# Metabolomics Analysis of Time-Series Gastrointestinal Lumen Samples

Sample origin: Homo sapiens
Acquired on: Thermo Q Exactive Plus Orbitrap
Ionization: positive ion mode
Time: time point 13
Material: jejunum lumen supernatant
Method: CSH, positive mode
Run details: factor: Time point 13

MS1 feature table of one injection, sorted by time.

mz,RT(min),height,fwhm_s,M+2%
524.846,6.95,1.2e5,3,-
832.691,6.96,1.4e5,2,-
591.498,6.96,2.7e5,4,-
159.027,6.96,1.3e5,16,-
854.673,6.97,1.9e5,5,-
167.155,6.99,1.8e5,5,-
214.148,6.99,7.4e5,21,-
621.539,6.99,2.7e5,5,-
1012.825,6.99,2.2e5,5,-
701.684,6.99,2.1e5,5,-
582.552,6.99,1.8e5,4,-
687.668,6.99,1.7e5,3,-
330.306,6.99,1.3e5,4,-
422.328,6.99,1.3e5,8,-
638.520,7.00,8.1e5,5,15
139.124,7.00,7.3e5,24,-
758.225,7.00,6.4e5,5,58
645.622,7.00,6.1e5,4,-
690.533,7.00,2.2e5,4,-
1222.100,7.00,1.7e5,4,-
158.035,7.00,1.5e5,27,-
142.997,7.02,3.0e5,20,-
130.162,7.02,1.5e5,9,-
214.032,7.02,7.4e5,11,-
196.160,7.02,1.7e5,13,-
1013.827,7.02,1.6e5,4,-
210.059,7.02,1.4e5,2,-
142.004,7.04,4.0e5,13,-
214.120,7.04,1.3e5,4,-
159.027,7.04,1.2e5,9,-
198.196,7.05,1.5e5,8,-
596.600,7.06,2.2e5,5,-
366.374,7.06,1.3e5,3,-
180.103,7.07,1.4e5,8,-
214.059,7.07,1.3e5,7,-
806.651,7.08,2.5e5,5,-
643.530,7.08,2.1e5,4,-
125.108,7.08,4.7e5,94,-
214.035,7.09,6.3e5,2,-
660.513,7.09,1.3e5,4,-
592.526,7.10,1.7e5,3,-
565.589,7.11,7.1e5,4,-
570.544,7.11,2.9e5,4,-
616.566,7.11,2.7e5,4,-
283.265,7.11,2.6e5,4,-
593.620,7.11,2.3e5,4,-
594.584,7.11,1.5e5,4,-
214.958,7.11,1.3e5,8,-
383.365,7.13,1.7e5,9,-
214.065,7.13,1.6e5,5,-
422.328,7.13,1.6e5,5,-
214.113,7.13,1.5e5,8,-
856.683,7.14,1.9e5,5,-
198.197,7.14,1.4e5,8,-
922.773,7.15,1.3e5,6,-
159.027,7.16,1.5e5,7,-
214.150,7.17,7.6e5,3,-
214.110,7.17,3.0e5,7,-
214.068,7.17,1.9e5,3,-
824.661,7.17,1.6e5,3,-
178.123,7.17,1.3e5,4,-
214.145,7.19,5.9e5,9,-
927.730,7.19,2.7e5,4,-
955.759,7.19,1.2e5,3,-
135.102,7.21,6.5e5,34,-
284.911,7.23,1.5e5,3,-
196.181,7.24,1.7e5,4,-
814.680,7.25,4.1e5,3,-
804.550,7.25,1.8e5,8,-
880.685,7.25,1.5e5,2,-
803.597,7.26,1.8e5,5,-
798.642,7.26,1.2e5,3,-
142.997,7.27,2.9e5,38,-
281.268,7.27,1.3e5,2,-
698.258,7.28,1.9e5,4,-
153.139,7.29,2.2e5,46,-
142.004,7.30,3.6e5,21,-
868.689,7.31,6.9e5,6,-
846.707,7.31,4.9e5,5,-
808.666,7.33,1.3e5,4,-
694.602,7.34,2.0e5,5,-
593.601,7.34,6.2e5,5,-
529.464,7.34,3.2e5,5,-
615.582,7.34,3.2e5,4,-
680.705,7.34,2.9e5,5,-
666.569,7.34,2.7e5,4,-
694.721,7.34,2.6e5,4,-
346.882,7.34,1.4e5,14,-
671.525,7.35,3.6e5,4,-
196.181,7.35,1.5e5,6,-
638.659,7.36,1.8e5,5,-
214.147,7.37,7.3e5,10,-
594.604,7.37,2.2e5,4,-
294.244,7.37,1.4e5,8,-
414.870,7.37,1.3e5,5,-
180.103,7.38,1.3e5,10,-
782.648,7.39,1.9e5,5,-
210.059,7.40,1.3e5,16,-
810.679,7.40,1.9e5,5,-
747.610,7.40,1.3e5,7,-
